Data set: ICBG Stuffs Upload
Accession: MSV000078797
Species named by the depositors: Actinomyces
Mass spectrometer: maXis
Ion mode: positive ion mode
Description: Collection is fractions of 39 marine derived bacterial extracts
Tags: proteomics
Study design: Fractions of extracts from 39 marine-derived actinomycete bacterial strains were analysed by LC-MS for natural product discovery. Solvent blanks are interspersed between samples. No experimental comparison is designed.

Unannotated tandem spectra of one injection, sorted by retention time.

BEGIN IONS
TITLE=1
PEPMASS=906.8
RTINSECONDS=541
159.0 170
213.6 88
224.3 77
227.0 999
227.9 133
294.9 130
296.2 82
362.9 373
430.9 222
498.9 132
566.9 85
619.5 87
874.1 82
906.6 103
END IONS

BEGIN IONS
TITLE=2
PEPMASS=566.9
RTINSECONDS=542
70.2 141
159.0 759
161.1 138
205.2 168
219.7 141
227.0 999
298.9 147
299.9 135
311.6 135
496.3 144
562.6 150
563.4 213
565.2 132
566.7 135
END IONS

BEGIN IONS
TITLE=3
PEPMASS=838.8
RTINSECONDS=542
133.0 66
159.0 436
160.0 61
227.0 999
228.0 55
294.9 62
362.9 279
384.8 58
430.9 189
451.9 57
517.9 61
566.9 61
729.6 73
836.6 57
END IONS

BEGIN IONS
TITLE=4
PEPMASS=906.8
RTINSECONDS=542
159.0 682
227.0 999
231.1 146
276.1 151
294.9 271
362.9 691
363.9 205
388.9 143
430.9 454
433.0 151
439.2 166
498.9 228
560.9 188
566.9 143
END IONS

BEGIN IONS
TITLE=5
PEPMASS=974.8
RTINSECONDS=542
47.2 94
83.7 92
159.0 106
227.0 999
230.9 89
294.9 122
362.9 440
430.9 385
465.2 82
498.9 133
566.9 115
660.8 94
711.7 83
719.3 89
END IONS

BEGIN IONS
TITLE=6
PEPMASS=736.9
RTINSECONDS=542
87.2 192
90.0 177
108.0 170
226.9 999
230.9 177
233.1 174
266.0 174
329.2 351
430.9 243
431.4 192
650.3 195
671.4 185
691.5 174
734.6 250
END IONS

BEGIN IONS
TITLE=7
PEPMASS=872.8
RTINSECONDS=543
57.4 266
130.8 200
159.0 429
161.0 225
227.0 999
295.0 221
301.8 237
362.9 200
366.9 420
430.9 279
465.2 454
498.9 287
781.0 212
872.6 308
END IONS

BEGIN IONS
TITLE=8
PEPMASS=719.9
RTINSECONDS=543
159.0 572
175.9 494
219.1 261
227.0 999
240.9 355
243.9 322
263.2 305
320.9 261
330.2 283
331.3 261
542.8 311
584.1 289
687.4 305
716.8 311
END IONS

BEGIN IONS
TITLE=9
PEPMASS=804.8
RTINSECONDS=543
96.3 238
159.0 922
226.9 999
228.0 234
241.1 221
362.9 242
430.9 302
465.2 442
468.0 221
498.9 251
667.4 230
711.8 255
764.8 285
801.6 285
END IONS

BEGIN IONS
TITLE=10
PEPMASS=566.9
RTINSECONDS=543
54.3 115
91.0 98
109.4 98
157.6 102
159.0 504
175.0 94
177.0 96
227.0 999
355.2 111
434.9 96
535.3 122
563.5 100
564.4 173
565.3 130
END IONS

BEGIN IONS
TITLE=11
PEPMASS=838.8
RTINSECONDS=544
78.8 87
90.7 85
125.7 80
131.6 89
159.0 325
219.2 82
227.0 999
227.0 83
228.0 137
294.9 124
329.2 86
362.9 388
430.9 152
808.5 86
END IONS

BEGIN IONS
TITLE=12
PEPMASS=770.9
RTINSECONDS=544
82.0 76
94.1 72
106.3 82
159.0 400
224.4 78
227.0 999
228.0 74
292.9 76
329.2 232
362.9 189
435.8 66
441.3 72
553.4 68
767.7 82
END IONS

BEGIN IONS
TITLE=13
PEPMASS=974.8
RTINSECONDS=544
159.0 199
227.0 999
263.1 127
294.9 469
329.2 308
352.2 120
362.9 417
371.5 129
397.2 165
430.9 548
465.2 125
560.5 127
564.3 120
693.6 125
END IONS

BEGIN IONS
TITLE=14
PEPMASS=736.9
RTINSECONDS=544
106.9 280
146.4 311
159.0 968
226.9 999
233.1 296
275.1 270
329.2 652
330.2 341
378.1 260
420.8 260
465.2 377
465.2 290
707.2 265
734.5 285
END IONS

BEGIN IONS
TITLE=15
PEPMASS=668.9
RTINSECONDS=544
159.0 145
189.8 176
197.2 148
223.1 152
227.0 337
277.2 155
282.8 155
329.2 999
397.1 148
397.2 247
397.2 235
399.2 167
648.5 170
666.0 145
END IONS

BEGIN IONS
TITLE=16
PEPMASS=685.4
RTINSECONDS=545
125.0 76
159.0 119
227.0 301
283.0 73
329.2 189
330.2 84
465.2 76
495.0 73
683.1 109
683.5 91
683.6 77
685.4 999
685.6 116
685.6 87
END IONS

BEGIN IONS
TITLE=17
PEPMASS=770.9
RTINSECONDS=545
73.7 160
84.0 149
159.0 393
196.0 139
227.0 999
294.9 177
329.2 390
331.3 132
362.9 307
397.2 156
430.9 139
635.5 135
670.6 146
767.7 151
END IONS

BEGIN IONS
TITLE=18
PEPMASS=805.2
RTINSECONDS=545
89.0 170
91.0 191
221.2 194
223.1 187
227.0 999
329.2 482
329.3 253
397.2 170
430.9 309
438.3 184
465.2 513
466.2 201
737.5 191
743.0 184
END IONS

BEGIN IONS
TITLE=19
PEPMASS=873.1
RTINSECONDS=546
58.7 272
159.0 272
226.9 625
244.9 251
329.2 999
330.3 353
362.9 641
364.0 251
430.9 470
465.2 641
474.8 246
545.5 246
666.6 272
677.6 272
END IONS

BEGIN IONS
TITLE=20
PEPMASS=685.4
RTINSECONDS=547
177.2 120
227.0 423
230.9 134
273.0 118
329.2 211
330.3 149
465.2 134
470.9 125
486.4 125
486.5 125
538.2 125
584.9 140
683.4 187
685.4 999
END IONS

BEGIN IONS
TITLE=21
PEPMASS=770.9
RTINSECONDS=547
69.3 73
159.0 551
227.0 999
295.9 75
301.2 78
329.2 195
356.2 75
362.9 146
363.9 106
465.2 115
720.5 73
750.2 75
767.7 74
770.7 84
END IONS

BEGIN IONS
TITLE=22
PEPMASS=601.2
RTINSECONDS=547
60.3 336
157.3 380
159.0 850
168.6 365
173.1 395
200.9 365
227.0 999
228.0 500
230.9 365
329.2 559
330.2 462
366.9 380
515.3 403
601.5 649
END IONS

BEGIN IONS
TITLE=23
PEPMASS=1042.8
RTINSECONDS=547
107.0 91
159.0 135
227.0 999
295.9 78
329.2 101
362.9 377
363.9 78
430.9 204
431.9 79
465.2 92
533.2 85
566.9 193
770.9 82
828.8 88
END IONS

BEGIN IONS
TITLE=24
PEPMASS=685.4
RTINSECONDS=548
159.0 334
226.9 402
228.0 322
329.2 339
538.8 216
621.4 229
639.5 216
682.8 279
683.1 300
683.5 254
683.6 305
685.4 999
685.6 449
685.7 245
END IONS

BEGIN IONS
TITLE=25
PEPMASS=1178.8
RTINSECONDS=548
159.0 263
226.9 999
228.0 232
294.9 252
310.9 170
329.2 153
362.9 198
374.7 173
430.9 589
465.0 170
515.4 164
566.9 504
634.9 317
702.9 360
END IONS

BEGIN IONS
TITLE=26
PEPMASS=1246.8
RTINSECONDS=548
153.0 149
159.0 140
226.9 999
228.0 204
329.3 160
362.9 338
430.9 449
498.9 184
566.9 221
616.8 146
634.9 204
770.8 291
809.8 149
1097.6 157
END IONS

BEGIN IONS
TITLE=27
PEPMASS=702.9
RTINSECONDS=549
57.8 56
58.5 48
88.7 49
159.0 393
160.0 68
188.7 60
227.0 999
246.9 54
294.9 70
362.9 129
430.9 79
667.2 66
699.4 49
700.2 49
END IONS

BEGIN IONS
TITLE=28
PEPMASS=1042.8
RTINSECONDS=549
53.1 108
159.0 189
227.0 999
229.0 120
294.9 220
362.9 535
363.9 167
379.9 106
398.2 112
430.9 429
431.9 128
498.9 106
566.9 134
634.9 193
END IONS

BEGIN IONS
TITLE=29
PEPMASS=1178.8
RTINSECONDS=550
159.0 196
227.0 999
261.2 143
294.9 277
298.9 151
362.3 154
362.9 515
363.9 143
430.9 274
498.9 215
566.9 308
585.4 199
634.9 196
634.9 157
END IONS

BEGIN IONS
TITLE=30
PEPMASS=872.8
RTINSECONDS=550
123.6 135
159.0 315
160.0 126
165.1 142
227.0 999
242.9 138
283.0 191
329.2 246
362.9 177
430.9 255
465.2 181
498.9 223
566.9 154
870.5 177
END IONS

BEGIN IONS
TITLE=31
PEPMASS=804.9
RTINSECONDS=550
61.1 158
159.0 388
186.6 167
194.1 164
227.0 999
228.0 268
230.9 173
243.9 161
362.9 306
378.9 170
388.9 243
422.1 161
430.9 214
770.9 183
END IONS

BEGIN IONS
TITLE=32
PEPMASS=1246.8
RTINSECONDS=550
47.0 173
159.0 392
191.8 164
227.0 999
294.9 250
308.0 186
329.2 267
362.9 247
430.6 177
430.9 331
498.9 424
566.9 357
634.9 238
702.9 263
END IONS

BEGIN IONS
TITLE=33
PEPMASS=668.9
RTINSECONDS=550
100.1 287
135.0 337
159.0 999
197.1 325
227.0 599
228.0 319
312.3 331
329.2 524
330.2 293
394.1 350
434.9 431
494.1 381
537.3 293
666.4 331
END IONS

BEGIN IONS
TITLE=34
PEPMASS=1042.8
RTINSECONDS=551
88.9 146
159.0 361
204.5 128
227.0 999
228.0 220
294.9 161
295.2 142
309.0 125
362.9 541
430.9 404
431.9 175
498.9 255
566.9 205
838.8 146
END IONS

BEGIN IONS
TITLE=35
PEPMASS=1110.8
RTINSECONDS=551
65.3 164
159.0 172
175.0 158
227.0 999
294.9 256
329.3 212
362.9 689
430.9 689
431.9 198
498.9 356
499.9 184
566.9 253
702.9 190
935.1 158
END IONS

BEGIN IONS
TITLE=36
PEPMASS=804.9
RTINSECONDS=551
128.9 184
159.0 903
227.0 999
242.9 165
267.6 169
317.0 206
329.2 231
330.3 176
362.9 268
430.9 246
445.0 220
691.5 187
737.5 176
788.3 184
END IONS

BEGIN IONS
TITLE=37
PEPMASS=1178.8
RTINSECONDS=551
67.6 238
115.3 181
226.9 999
244.9 177
296.9 177
362.9 353
398.2 188
430.9 450
431.0 258
463.2 200
498.9 457
523.4 234
566.9 450
634.9 315
END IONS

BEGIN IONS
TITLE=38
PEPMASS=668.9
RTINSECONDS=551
123.1 160
148.6 224
159.0 372
160.0 163
193.1 172
227.0 999
227.0 206
230.9 277
235.1 175
295.2 221
437.2 169
498.9 200
647.5 169
655.9 166
END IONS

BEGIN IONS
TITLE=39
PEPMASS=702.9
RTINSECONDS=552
96.9 82
132.5 80
138.1 91
159.0 550
213.8 85
216.2 86
226.8 91
227.0 999
228.0 171
295.2 83
362.9 96
577.4 88
699.9 80
702.5 107
END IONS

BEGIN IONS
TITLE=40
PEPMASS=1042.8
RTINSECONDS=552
114.6 115
124.0 119
159.0 288
226.4 117
227.0 999
228.0 156
294.9 370
362.9 373
363.9 152
430.9 583
498.9 319
566.9 132
687.5 115
770.9 132
END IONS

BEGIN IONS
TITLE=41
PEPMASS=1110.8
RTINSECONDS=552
66.3 176
227.0 999
255.7 193
271.0 165
362.9 320
430.9 661
465.2 172
498.9 165
566.9 264
567.9 193
685.1 190
703.5 208
753.5 186
790.3 190
END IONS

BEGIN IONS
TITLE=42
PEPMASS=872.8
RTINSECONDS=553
50.2 242
159.0 433
159.1 269
227.0 999
269.3 269
362.9 319
388.8 214
430.3 224
465.2 201
573.0 246
640.7 228
671.5 201
680.8 255
788.7 205
END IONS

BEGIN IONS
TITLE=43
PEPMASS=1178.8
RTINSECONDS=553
159.0 284
227.0 999
251.4 147
264.9 147
294.9 174
362.9 652
367.9 150
418.8 155
424.2 144
430.9 227
566.9 176
566.9 302
567.9 155
634.9 293
END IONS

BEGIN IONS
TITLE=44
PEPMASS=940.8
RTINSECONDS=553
159.0 636
174.9 247
227.0 999
228.0 221
242.7 273
242.9 258
329.2 500
420.8 321
447.9 268
487.4 242
488.9 231
603.5 252
638.8 231
764.0 242
END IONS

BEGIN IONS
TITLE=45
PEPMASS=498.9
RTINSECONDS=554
64.4 274
118.1 189
144.9 240
156.9 193
159.0 999
161.0 219
169.2 180
189.2 193
226.9 484
230.9 287
298.9 180
335.8 189
371.2 193
496.3 180
END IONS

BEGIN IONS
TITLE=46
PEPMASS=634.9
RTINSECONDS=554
91.0 102
109.1 118
128.8 120
159.0 459
165.1 114
197.1 100
227.0 999
229.0 109
237.1 134
294.9 134
324.9 116
366.8 111
419.3 104
501.7 118
END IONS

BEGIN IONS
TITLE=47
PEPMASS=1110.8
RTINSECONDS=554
51.0 243
101.0 243
159.0 362
227.0 999
228.0 293
362.9 839
430.9 628
447.3 220
498.9 206
564.5 202
646.4 215
701.4 192
750.8 215
950.9 211
END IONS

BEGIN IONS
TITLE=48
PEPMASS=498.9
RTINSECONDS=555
56.0 279
97.1 237
121.1 321
159.0 999
227.0 421
230.1 284
230.9 452
251.1 331
298.9 268
298.9 242
323.2 242
335.2 258
375.3 315
443.3 247
END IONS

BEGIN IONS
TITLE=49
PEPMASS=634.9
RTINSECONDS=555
91.0 303
108.2 178
158.5 194
159.0 760
172.1 235
185.4 182
227.0 999
322.9 235
344.8 226
452.8 218
475.4 202
499.3 210
524.8 194
615.5 194
END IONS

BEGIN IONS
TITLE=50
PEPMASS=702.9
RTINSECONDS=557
112.3 380
122.0 316
159.0 490
216.9 277
227.0 999
276.9 297
410.8 277
434.9 348
454.8 309
511.5 290
606.3 316
645.5 290
649.0 432
670.4 284
END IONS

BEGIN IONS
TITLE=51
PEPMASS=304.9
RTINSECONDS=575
54.9 272
107.9 287
134.0 229
202.9 239
206.9 272
215.9 234
221.9 287
227.9 373
237.9 497
245.9 511
263.8 229
263.9 999
279.2 268
281.9 368
END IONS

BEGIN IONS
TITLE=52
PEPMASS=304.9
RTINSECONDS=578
150.1 313
152.3 346
175.9 346
197.9 353
198.9 340
227.9 999
229.4 392
237.9 588
245.9 431
246.9 313
258.9 333
263.9 666
264.9 405
301.9 353
END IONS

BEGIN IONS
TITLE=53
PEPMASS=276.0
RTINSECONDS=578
63.2 397
150.9 475
158.4 373
168.9 433
178.9 578
180.9 403
183.9 614
186.9 391
195.9 523
198.9 957
216.9 788
223.9 361
235.0 999
238.9 373
END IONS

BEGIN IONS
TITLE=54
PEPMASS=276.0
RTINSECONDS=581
52.3 379
165.9 854
168.9 576
176.4 379
181.9 430
185.9 525
186.9 582
197.4 386
198.9 430
200.9 588
216.9 942
234.9 999
243.9 379
252.9 430
END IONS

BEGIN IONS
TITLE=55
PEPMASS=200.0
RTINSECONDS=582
58.7 388
110.7 333
114.0 327
114.9 321
120.9 836
123.0 739
132.0 375
132.9 381
149.0 321
156.8 339
157.0 999
158.0 484
159.0 660
177.0 345
END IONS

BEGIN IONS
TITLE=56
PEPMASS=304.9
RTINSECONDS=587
78.6 255
209.9 340
215.9 319
217.9 292
227.9 462
233.9 282
245.9 813
246.9 425
262.9 276
263.9 999
277.4 287
280.6 282
281.9 526
299.9 313
END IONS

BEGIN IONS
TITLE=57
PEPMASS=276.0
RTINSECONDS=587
133.9 276
141.9 225
161.9 210
166.9 229
175.1 206
183.9 233
185.9 323
198.9 571
199.9 315
212.9 202
213.9 385
216.9 490
235.0 999
237.0 330
END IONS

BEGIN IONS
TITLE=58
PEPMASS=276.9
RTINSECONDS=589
134.9 236
163.9 193
168.9 393
178.9 206
180.9 220
181.9 190
183.9 419
195.9 242
198.9 832
199.0 262
208.9 200
213.9 216
216.9 796
235.0 999
END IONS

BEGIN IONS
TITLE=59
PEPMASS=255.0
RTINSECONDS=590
132.9 419
149.9 256
167.9 261
183.9 314
192.6 340
198.9 884
199.9 267
205.9 288
210.4 261
216.9 486
230.9 293
234.9 999
250.9 319
254.9 256
END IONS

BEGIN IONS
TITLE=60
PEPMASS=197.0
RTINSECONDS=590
48.6 246
53.8 273
90.5 251
118.8 246
121.0 999
139.0 530
139.0 579
141.0 251
157.0 901
168.9 284
175.0 551
176.0 289
177.0 333
182.0 262
END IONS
